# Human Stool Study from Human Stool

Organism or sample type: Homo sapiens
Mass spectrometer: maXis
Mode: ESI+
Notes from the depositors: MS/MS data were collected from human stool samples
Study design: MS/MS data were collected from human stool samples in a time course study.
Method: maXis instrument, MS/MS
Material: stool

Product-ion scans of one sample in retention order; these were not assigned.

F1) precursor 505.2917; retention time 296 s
mz,intensity
102.0682,201
124.0783,189
131.0680,99
133.0857,999
144.0756,215
155.0979,109
166.0835,165
177.1120,688
188.1100,121
221.1371,344
233.0681,100
243.1195,180
287.1496,181
349.1896,126

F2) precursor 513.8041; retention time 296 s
mz,intensity
120.0788,205
133.0864,834
144.0773,631
166.0897,330
174.0750,189
177.1121,999
188.1049,237
199.1296,198
221.1399,204
277.0937,180
284.1397,225
321.1191,229
331.1715,294
491.2580,198

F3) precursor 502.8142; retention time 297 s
mz,intensity
102.0660,189
130.0657,179
131.0697,177
133.0856,999
146.0943,164
155.0956,205
166.0877,244
177.1113,618
221.1346,233
303.1439,186
331.1719,149
363.1725,154
375.1921,189
479.2555,219

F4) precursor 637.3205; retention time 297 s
mz,intensity
215.1401,25
272.1442,24
330.1217,29
343.1635,414
344.1723,999
345.1750,200
346.1771,24
468.2437,44
469.2541,191
470.2597,87
487.2172,24
512.2404,76
513.2393,36
637.3195,375

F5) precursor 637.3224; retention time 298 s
mz,intensity
301.1469,28
343.1642,399
343.2295,27
344.1724,999
345.1745,170
346.1801,39
397.2250,28
453.2230,27
468.2449,31
469.2570,130
470.2576,39
512.2377,111
513.2407,57
637.3185,253

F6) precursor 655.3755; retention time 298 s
mz,intensity
111.0436,231
131.0689,182
133.0845,999
177.1131,306
277.0875,198
283.1778,229
287.1516,208
349.1890,180
388.2318,189
463.2554,194
484.2647,194
611.2155,220
652.3459,381
652.8528,404

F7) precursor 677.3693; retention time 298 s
mz,intensity
133.0868,174
177.1126,196
191.0764,125
201.1045,89
261.1267,91
303.1371,97
305.1546,131
349.1847,101
437.2259,110
674.3638,108
674.8508,155
675.3524,130
675.8666,87
677.3637,999

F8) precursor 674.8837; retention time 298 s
mz,intensity
89.0580,244
111.0419,198
133.0853,999
155.0694,217
177.1154,259
219.0759,217
221.1106,198
261.1282,303
349.1799,299
393.2095,221
437.2423,315
525.2716,229
526.2860,196
569.3159,265

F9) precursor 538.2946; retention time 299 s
mz,intensity
133.0853,46
144.0743,40
166.0890,38
177.1112,54
188.1017,20
210.1189,12
221.1404,22
262.1203,16
287.1432,10
463.2525,12
535.2861,46
535.7828,39
536.2894,23
538.2958,999

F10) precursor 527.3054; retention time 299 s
mz,intensity
89.0599,127
102.0670,188
124.0792,122
133.0853,999
144.0760,449
155.0983,91
166.0875,235
175.0991,90
177.1121,867
199.0950,90
221.1382,249
331.1726,117
391.1924,95
479.2439,96

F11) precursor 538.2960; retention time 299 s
mz,intensity
133.0858,58
144.0759,71
166.0895,22
177.1113,59
178.1141,8
188.1017,10
218.0990,8
221.1380,19
233.0697,8
347.1752,8
535.2879,41
535.7880,40
536.2923,20
538.2961,999

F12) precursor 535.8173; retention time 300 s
mz,intensity
102.0668,124
124.0808,112
133.0858,914
144.0769,495
166.0890,397
177.1116,999
188.1053,228
196.0903,133
221.1361,286
232.1263,106
251.0831,128
287.1441,115
331.1699,163
349.1832,116

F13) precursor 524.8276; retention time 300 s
mz,intensity
102.0669,238
111.0710,98
124.0806,100
133.0856,999
134.0876,87
144.0766,229
146.0925,105
155.0974,108
166.0894,225
177.1119,858
221.1373,213
243.1182,110
265.1619,87
523.2727,225

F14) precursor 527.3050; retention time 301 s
mz,intensity
102.0673,195
131.0670,110
133.0850,999
144.0750,364
155.0987,96
157.1362,79
166.0913,305
177.1116,674
188.1021,146
221.1436,189
287.1422,78
303.1388,87
349.1845,75
479.2409,128

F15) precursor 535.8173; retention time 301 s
mz,intensity
102.0683,180
131.0721,172
133.0856,990
134.0919,200
144.0765,659
166.0892,463
175.0989,200
177.1102,999
188.1031,291
221.1356,209
262.1201,166
419.2231,202
435.2209,177
513.7831,168

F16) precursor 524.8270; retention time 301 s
mz,intensity
102.0663,294
120.0802,141
133.0857,999
134.0880,141
144.0751,208
146.0957,100
155.0950,100
166.0910,289
177.1120,721
188.1044,114
210.1146,127
221.1361,251
265.1634,97
523.2820,118

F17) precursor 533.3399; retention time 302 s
mz,intensity
124.0799,269
131.0658,234
133.0851,940
144.0754,999
155.0934,277
166.0896,221
177.1122,843
196.0837,236
221.1370,377
229.1534,232
232.1340,306
240.1156,215
262.1256,206
523.2618,208

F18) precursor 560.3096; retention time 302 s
mz,intensity
133.0857,75
144.0761,61
166.0893,48
177.1122,62
178.1167,13
188.1017,25
221.1364,17
243.1207,10
265.1671,15
375.2004,10
557.2997,49
557.7999,37
558.3024,15
560.3090,999

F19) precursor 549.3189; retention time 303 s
mz,intensity
102.0665,138
113.0614,66
124.0792,232
131.0698,77
133.0857,999
134.0875,110
144.0760,542
146.0921,80
166.0897,327
177.1116,894
178.1150,115
188.1046,113
221.1385,343
265.1646,80

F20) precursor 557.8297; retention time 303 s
mz,intensity
102.0663,67
133.0861,999
134.0868,66
144.0758,624
146.0954,69
155.1006,67
166.0898,438
177.1116,792
188.1011,244
210.1167,83
221.1383,287
240.1166,96
265.1619,122
523.2754,76

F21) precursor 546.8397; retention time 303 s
mz,intensity
102.0683,184
111.0716,63
124.0801,120
133.0860,999
144.0765,309
146.0918,64
155.0990,118
166.0892,142
175.0952,87
177.1117,602
188.1003,67
221.1370,167
391.1939,66
507.2756,65

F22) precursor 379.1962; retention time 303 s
mz,intensity
145.0179,543
152.0594,437
160.0467,360
161.0653,374
163.0272,397
189.0439,608
196.0852,397
207.0526,999
218.0984,494
233.0685,942
234.0741,342
251.0802,848
277.0930,896
379.1936,424

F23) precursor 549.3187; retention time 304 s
mz,intensity
102.0667,206
124.0810,85
133.0863,999
134.0882,81
144.0769,369
146.0921,76
155.0971,87
166.0883,198
175.0959,55
177.1113,662
221.1367,221
265.1628,81
305.1591,55
375.1906,60

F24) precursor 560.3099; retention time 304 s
mz,intensity
102.0681,10
133.0851,74
144.0769,43
166.0892,34
177.1107,60
188.1036,13
218.1004,11
221.1357,20
309.1843,9
419.2143,12
557.3038,30
557.8020,38
558.3065,15
560.3092,999

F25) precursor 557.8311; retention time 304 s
mz,intensity
133.0854,999
144.0763,558
155.1001,151
166.0889,232
175.0968,95
177.0534,97
177.1119,636
188.1031,182
221.1387,219
331.1666,104
435.2059,85
437.2369,99
535.2847,87
535.7982,91

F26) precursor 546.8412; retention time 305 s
mz,intensity
89.0611,90
102.0675,175
133.0856,999
144.0760,509
146.0947,110
155.0996,152
166.0891,375
177.1120,739
188.1014,106
221.1374,201
243.1190,96
265.1633,107
331.1718,110
463.2476,95

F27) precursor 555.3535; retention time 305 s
mz,intensity
102.0672,191
124.0805,239
133.0859,999
144.0768,663
155.0970,143
166.0895,698
177.1122,691
178.1187,141
188.1017,545
221.1366,327
262.1281,199
283.1743,157
523.2744,175
535.7889,162

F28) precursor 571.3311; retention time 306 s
mz,intensity
102.0678,208
124.0795,123
133.0854,999
144.0762,505
146.0925,94
155.0993,172
166.0897,247
177.1111,774
178.1150,109
188.1012,122
221.1389,291
343.1642,96
525.2920,93
569.3148,128

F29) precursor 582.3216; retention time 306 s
mz,intensity
117.0892,11
133.0856,56
144.0761,58
166.0890,38
177.1117,71
188.1021,24
210.1156,10
221.1369,22
240.1059,10
579.3094,24
579.8119,44
580.3148,28
580.8107,11
582.3221,999

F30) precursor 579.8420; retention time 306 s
mz,intensity
124.0792,152
133.0851,999
144.0764,830
155.1008,150
166.0893,529
177.1113,986
178.1145,108
188.1034,419
210.1156,185
221.1370,264
233.0656,166
265.1625,104
551.3035,98
567.3049,107

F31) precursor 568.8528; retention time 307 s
mz,intensity
102.0675,159
124.0793,147
131.0706,80
133.0853,988
134.0876,102
144.0768,460
146.0936,142
155.0980,131
166.0882,278
175.0948,88
177.1121,999
188.1031,135
199.1243,73
221.1377,250

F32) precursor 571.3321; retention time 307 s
mz,intensity
102.0670,135
124.0802,77
131.0692,81
133.0855,999
134.0899,130
144.0760,523
155.0981,125
166.0892,253
177.1117,835
178.1140,88
188.1018,79
221.1374,216
309.1877,59
331.1738,62

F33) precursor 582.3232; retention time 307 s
mz,intensity
133.0855,65
144.0764,65
166.0912,29
177.1113,39
178.1165,7
188.1016,19
210.1144,7
221.1367,16
331.1743,8
579.3124,28
579.8129,39
580.3152,14
580.8148,7
582.3235,999

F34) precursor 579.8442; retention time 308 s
mz,intensity
102.0669,89
133.0854,999
134.0885,134
144.0758,460
155.0984,91
166.0900,350
177.1118,815
178.1162,93
188.1043,205
210.1158,88
221.1381,254
233.0736,107
265.1655,124
287.1457,96

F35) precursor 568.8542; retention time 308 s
mz,intensity
102.0672,170
124.0796,204
133.0856,999
144.0756,403
146.0945,100
155.1010,74
166.0887,224
177.1114,589
178.1129,85
188.1020,106
199.1263,72
221.1366,241
265.1608,57
567.2929,81

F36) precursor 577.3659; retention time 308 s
mz,intensity
102.0660,114
131.0681,108
133.0851,959
144.0760,725
155.0965,154
166.0899,371
175.0978,131
177.1111,999
188.1021,250
210.1180,148
221.1392,175
262.1287,106
435.2209,105
569.3017,103

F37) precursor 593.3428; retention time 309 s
mz,intensity
102.0675,237
131.0703,119
133.0853,999
134.0892,111
144.0764,702
166.0889,358
177.1107,762
188.1013,107
221.1380,363
243.1662,110
265.1675,148
349.1830,100
463.2546,103
590.3019,149

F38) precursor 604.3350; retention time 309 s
mz,intensity
133.0851,85
144.0759,85
166.0889,60
175.0981,18
177.1118,68
188.1021,32
199.0913,12
210.1176,11
221.1381,27
523.2698,10
601.3343,35
601.8240,27
602.3266,29
604.3365,999

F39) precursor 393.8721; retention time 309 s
mz,intensity
133.0861,928
139.0522,670
174.0722,505
177.1120,423
189.0421,873
196.0846,660
207.0529,773
218.0984,541
233.0684,999
251.0813,691
277.0967,592
321.1220,623
347.1367,573
393.8707,734

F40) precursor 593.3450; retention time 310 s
mz,intensity
102.0675,135
117.0902,60
124.0809,63
133.0857,999
134.0891,91
144.0762,465
146.0932,64
155.0993,128
166.0888,382
175.0955,67
177.1120,722
178.1142,88
188.1032,103
221.1364,235

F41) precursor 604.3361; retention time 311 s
mz,intensity
133.0851,66
134.0904,7
144.0762,50
166.0900,42
177.1118,62
178.1135,10
188.1015,19
210.1146,9
221.1374,21
419.2221,7
601.3263,34
601.8276,30
602.3248,23
604.3359,999

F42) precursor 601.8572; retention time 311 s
mz,intensity
124.0784,64
133.0857,999
134.0885,86
144.0759,604
146.0911,79
155.0990,108
166.0895,360
177.1113,709
178.1161,81
188.1013,236
210.1150,97
221.1380,287
265.1672,67
479.2476,64

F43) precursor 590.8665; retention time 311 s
mz,intensity
102.0662,133
124.0802,99
131.0700,59
133.0859,999
134.0889,73
144.0763,333
146.0913,74
155.0981,84
166.0886,231
177.1115,645
178.1143,58
188.1020,74
221.1371,213
265.1620,69

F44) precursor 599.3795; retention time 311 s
mz,intensity
102.0672,130
133.0854,999
144.0766,567
146.0905,138
166.0897,533
175.0968,123
177.1119,801
178.1147,97
188.1022,341
210.1160,102
221.1359,274
232.1258,77
265.1632,91
437.2400,82

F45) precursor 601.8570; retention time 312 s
mz,intensity
102.0661,161
124.0797,158
133.0854,947
144.0764,513
155.0972,117
166.0894,436
177.1120,999
178.1141,127
188.1017,204
210.1171,109
221.1385,273
232.1315,97
265.1632,118
419.2231,98

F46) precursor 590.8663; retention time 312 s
mz,intensity
102.0664,122
111.0734,62
124.0780,77
131.0691,98
133.0856,999
144.0761,398
146.0918,156
155.0977,125
166.0900,281
177.1118,844
178.1152,65
188.1006,71
210.1141,61
221.1386,204

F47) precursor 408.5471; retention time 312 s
mz,intensity
133.0840,999
138.0321,469
144.0741,380
174.0724,449
177.1108,875
189.0419,407
196.0841,523
207.0544,841
218.0967,709
221.1384,412
233.0667,798
240.1145,443
251.0775,590
277.0965,965

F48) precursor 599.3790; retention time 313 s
mz,intensity
102.0665,189
124.0799,146
133.0854,999
144.0771,430
166.0887,557
177.1119,555
178.1096,79
188.1017,292
199.1240,106
210.1149,157
221.1381,155
232.1285,89
254.1395,102
567.2866,86

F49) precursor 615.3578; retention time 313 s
mz,intensity
102.0675,103
124.0801,90
131.0699,67
133.0858,999
134.0887,94
144.0763,547
146.0943,73
155.0987,97
166.0894,266
177.1119,663
178.1129,84
188.1027,129
221.1370,228
265.1649,73

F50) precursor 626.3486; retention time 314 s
mz,intensity
122.0629,8
133.0855,62
134.0883,9
144.0766,56
166.0894,33
177.1122,58
188.1023,20
210.1179,9
221.1367,20
623.0319,9
623.3376,26
623.8416,30
624.3425,13
626.3494,999

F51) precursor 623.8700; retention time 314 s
mz,intensity
133.0855,392
134.0897,36
144.0769,195
166.0894,184
177.1111,300
178.1140,40
188.1022,97
221.1384,82
393.9703,39
475.9920,34
477.9885,71
540.0054,110
558.0160,42
622.0276,999

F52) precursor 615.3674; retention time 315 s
mz,intensity
102.0691,122
117.0930,48
124.0818,95
131.0736,52
133.0879,999
134.0915,101
144.0789,452
155.1008,48
166.0918,229
175.0976,50
177.1143,614
178.1179,51
188.1056,121
221.1411,158

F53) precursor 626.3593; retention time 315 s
mz,intensity
102.0687,45
124.0833,31
133.0873,157
144.0788,70
146.0953,24
155.1005,31
166.0912,42
177.1144,117
188.1049,28
221.1403,21
623.3492,33
623.8501,23
624.3498,18
626.3577,999

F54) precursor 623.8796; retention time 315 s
mz,intensity
102.0686,91
124.0819,64
133.0873,368
144.0781,171
146.0950,53
155.1005,52
166.0918,77
177.1140,258
188.1038,58
221.1407,72
477.9948,57
540.0137,116
558.0238,37
622.0386,999

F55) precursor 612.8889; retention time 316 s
mz,intensity
102.0682,247
124.0834,148
131.0720,110
133.0875,999
134.0914,124
144.0784,340
146.0964,125
155.1005,132
166.0916,202
175.1006,79
177.1141,804
178.1162,78
188.1051,206
221.1421,166

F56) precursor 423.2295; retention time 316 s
mz,intensity
102.0690,461
124.0825,208
133.0872,999
144.0777,179
177.1137,577
196.0875,144
221.1401,147
233.0721,222
251.0835,147
295.1477,252
296.1527,293
331.1786,174
349.1884,184
423.2289,498

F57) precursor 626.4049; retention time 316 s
mz,intensity
102.0716,315
111.0766,45
124.0853,292
133.0912,999
134.0949,83
144.0826,60
146.0989,168
155.1049,182
166.0974,47
168.1134,48
175.1028,57
177.1192,446
199.1325,62
221.1468,74

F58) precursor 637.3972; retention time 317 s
mz,intensity
102.0718,137
124.0853,118
131.0746,84
133.0910,999
134.0946,84
144.0822,581
146.0985,94
155.1052,90
166.0968,304
177.1190,685
178.1223,89
188.1097,128
210.1234,70
221.1465,285

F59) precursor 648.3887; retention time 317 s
mz,intensity
133.0911,63
144.0825,51
166.0965,40
177.1186,48
178.1234,9
188.1106,25
199.1008,7
210.1243,12
221.1465,15
232.1391,7
645.3792,29
645.8826,20
646.3825,15
648.3895,999

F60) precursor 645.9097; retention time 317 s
mz,intensity
124.0850,81
133.0910,999
134.0947,89
144.0826,684
155.1057,88
166.0965,550
175.1048,76
177.1190,854
178.1233,84
188.1106,320
210.1240,133
221.1463,298
232.1389,100
265.1749,95

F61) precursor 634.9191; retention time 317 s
mz,intensity
102.0713,149
124.0856,122
133.0914,999
134.0934,77
144.0818,412
146.0990,136
155.1046,148
166.0958,278
175.1035,70
177.1188,701
178.1218,75
188.1110,103
199.1316,72
221.1477,194

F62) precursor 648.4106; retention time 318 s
mz,intensity
102.0747,32
124.0892,46
133.0949,209
144.0866,62
146.1037,21
155.1102,29
166.1009,45
177.1247,127
188.1154,32
221.1527,37
645.3981,35
645.9032,31
646.4022,22
648.4092,999

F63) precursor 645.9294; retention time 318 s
mz,intensity
102.0754,135
124.0891,153
131.0784,76
133.0954,999
144.0871,328
146.1038,142
155.1092,206
166.1013,256
175.1080,77
177.1245,536
188.1166,99
199.1390,75
210.1311,90
221.1533,149

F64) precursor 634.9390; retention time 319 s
mz,intensity
102.0748,157
124.0886,103
131.0788,96
133.0947,999
134.0987,87
144.0869,424
146.1046,82
155.1113,124
166.1011,277
175.1078,69
177.1245,663
178.1264,85
188.1163,140
221.1543,187

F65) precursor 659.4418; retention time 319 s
mz,intensity
102.0762,104
124.0911,69
133.0975,999
134.1012,91
144.0890,516
146.1056,77
155.1122,89
166.1042,383
175.1116,59
177.1274,864
178.1305,77
188.1196,151
221.1573,259
265.1856,62

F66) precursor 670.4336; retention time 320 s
mz,intensity
133.0970,66
134.0999,6
144.0894,59
166.1048,31
177.1267,47
188.1192,26
210.1342,14
221.1571,21
232.1484,7
254.1663,6
667.4243,33
667.9265,21
668.4276,18
670.4345,999

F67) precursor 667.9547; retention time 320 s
mz,intensity
102.0763,72
133.0973,999
134.1014,71
144.0894,721
166.1040,519
175.1123,85
177.1275,827
178.1288,82
188.1188,369
210.1337,148
221.1573,279
232.1499,102
265.1885,88
657.4235,64

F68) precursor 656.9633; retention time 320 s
mz,intensity
102.0770,114
124.0906,140
131.0809,67
133.0975,999
134.1009,84
144.0891,421
146.1060,117
155.1118,137
166.1037,241
175.1110,73
177.1275,760
188.1194,124
199.1416,65
221.1564,246

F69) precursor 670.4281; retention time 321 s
mz,intensity
102.0754,33
124.0889,36
133.0957,198
134.0990,25
144.0870,59
155.1098,23
166.1014,49
177.1251,104
188.1160,29
221.1541,35
667.4200,36
667.9180,34
668.4222,20
670.4255,999

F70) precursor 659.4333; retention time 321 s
mz,intensity
102.0746,96
124.0898,111
131.0789,79
133.0955,999
134.0995,96
144.0874,478
155.1086,86
166.1021,307
175.1088,69
177.1249,657
178.1286,75
188.1164,178
221.1539,169
265.1861,71

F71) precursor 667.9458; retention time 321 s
mz,intensity
102.0750,227
124.0894,232
131.0790,62
133.0956,999
144.0870,261
146.1045,246
155.1106,201
166.1026,173
175.1089,93
177.1250,762
188.1167,135
210.1314,56
221.1545,182
265.1830,68

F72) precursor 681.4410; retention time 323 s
mz,intensity
102.0745,94
124.0885,105
131.0783,65
133.0943,999
144.0859,473
155.1082,76
166.1003,305
175.1089,77
177.1233,690
178.1259,80
188.1149,171
210.1295,71
221.1516,197
265.1812,71

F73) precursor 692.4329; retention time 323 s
mz,intensity
133.0940,80
134.0990,9
144.0859,57
166.1005,45
177.1226,63
188.1148,28
210.1290,11
221.1513,23
232.1443,8
276.1722,6
689.4233,35
689.9246,36
690.4269,21
692.4341,999

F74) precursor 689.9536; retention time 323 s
mz,intensity
102.0742,77
124.0877,103
133.0945,999
134.0972,93
144.0857,778
155.1085,97
166.1007,506
175.1063,80
177.1227,873
178.1274,120
188.1146,300
210.1291,199
221.1520,283
232.1438,100

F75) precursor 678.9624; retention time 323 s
mz,intensity
102.0737,116
124.0885,114
131.0777,85
133.0942,999
144.0855,401
146.1029,64
155.1083,131
166.0994,246
175.1073,73
177.1230,700
178.1268,74
188.1145,126
210.1302,74
221.1522,192

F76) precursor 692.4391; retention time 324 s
mz,intensity
102.0734,82
124.0875,89
133.0938,417
134.0970,38
144.0854,69
146.1028,69
155.1074,105
166.0989,53
177.1227,264
199.1367,38
221.1518,64
689.4230,42
689.9218,39
692.4306,999

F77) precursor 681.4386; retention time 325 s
mz,intensity
102.0735,109
117.0968,82
131.0767,106
133.0938,999
134.0958,92
144.0857,587
146.1025,80
166.0999,355
175.1069,82
177.1226,865
188.1147,320
210.1280,108
221.1510,246
265.1798,133

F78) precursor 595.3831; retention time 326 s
mz,intensity
126.0981,30
166.0952,48
180.1117,26
285.1747,18
303.1869,18
343.1830,12
344.1922,50
345.2014,678
346.2038,122
347.2059,14
470.2927,999
471.2946,237
472.2964,39
595.3832,614

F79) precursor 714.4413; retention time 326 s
mz,intensity
133.0932,87
134.0972,8
144.0845,72
166.0984,51
177.1214,59
178.1245,11
188.1123,31
210.1283,15
221.1499,20
232.1424,9
711.4326,52
711.9329,27
712.4356,24
714.4428,999

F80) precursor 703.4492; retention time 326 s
mz,intensity
102.0725,121
117.0964,72
124.0874,67
133.0932,999
134.0963,78
144.0845,566
155.1074,160
166.0993,421
177.1220,826
178.1241,96
188.1130,234
210.1271,101
221.1499,242
265.1796,77

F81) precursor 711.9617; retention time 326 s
mz,intensity
102.0724,126
124.0865,171
133.0932,999
144.0846,559
146.1016,105
155.1068,158
166.0987,444
177.1214,652
178.1253,81
188.1130,224
210.1283,126
221.1504,210
232.1415,85
265.1791,79

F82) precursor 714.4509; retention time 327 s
mz,intensity
102.0717,214
124.0856,193
133.0917,999
134.0949,58
144.0823,102
146.0995,160
155.1049,239
166.0967,87
175.1033,56
177.1191,655
188.1099,59
199.1332,55
221.1458,114
711.4257,79

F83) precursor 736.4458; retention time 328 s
mz,intensity
133.0914,77
144.0825,64
166.0969,46
177.1196,55
188.1106,32
210.1251,18
221.1472,21
232.1400,13
287.1577,7
733.4374,50
733.9413,29
734.4427,23
734.9429,11
736.4476,999

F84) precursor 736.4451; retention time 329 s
mz,intensity
133.0910,128
134.0937,9
144.0826,63
166.0963,54
177.1193,78
188.1106,32
210.1235,17
221.1447,27
232.1389,15
733.4359,60
733.9392,38
734.4392,22
734.9446,11
736.4454,999

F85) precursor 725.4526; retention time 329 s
mz,intensity
102.0716,84
117.0955,62
124.0862,94
133.0909,999
144.0822,512
146.0999,64
155.1035,108
166.0961,336
177.1186,622
178.1226,54
188.1097,164
210.1240,73
221.1471,229
265.1750,67

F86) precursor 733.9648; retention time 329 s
mz,intensity
102.0713,139
124.0860,244
133.0911,999
134.0945,80
144.0821,482
146.0989,125
155.1044,152
166.0959,301
175.1028,104
177.1188,764
188.1101,180
199.1316,85
210.1250,93
221.1463,219

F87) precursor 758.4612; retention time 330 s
mz,intensity
133.0921,82
134.0940,10
144.0826,62
166.0966,50
177.1193,60
188.1111,34
210.1246,17
221.1473,23
232.1390,8
755.4534,57
755.9559,49
756.4584,35
756.9584,12
758.4626,999

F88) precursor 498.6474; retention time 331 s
mz,intensity
102.0719,495
124.0857,319
133.0920,999
144.0832,266
146.1000,227
166.0967,112
177.1196,752
221.1482,137
305.1707,97
349.1985,115
393.2258,142
437.2547,159
481.2834,133
496.9558,110

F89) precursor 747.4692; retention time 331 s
mz,intensity
102.0714,84
117.0954,63
124.0858,75
133.0916,999
134.0950,75
144.0828,526
155.1049,84
166.0964,364
177.1196,658
188.1106,202
210.1239,110
221.1473,215
232.1394,87
265.1776,96

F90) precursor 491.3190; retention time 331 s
mz,intensity
102.0718,528
111.0772,72
124.0854,319
131.0746,61
133.0917,999
134.0945,59
144.0827,63
146.1004,175
155.1051,141
168.1133,40
174.0800,44
177.1194,393
178.1238,49
221.1476,62

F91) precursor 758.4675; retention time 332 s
mz,intensity
102.0724,58
124.0856,85
133.0919,368
144.0833,99
146.1004,46
155.1056,76
166.0978,75
177.1200,242
188.1114,39
221.1488,62
755.4558,81
755.9605,63
756.4567,40
758.4643,999
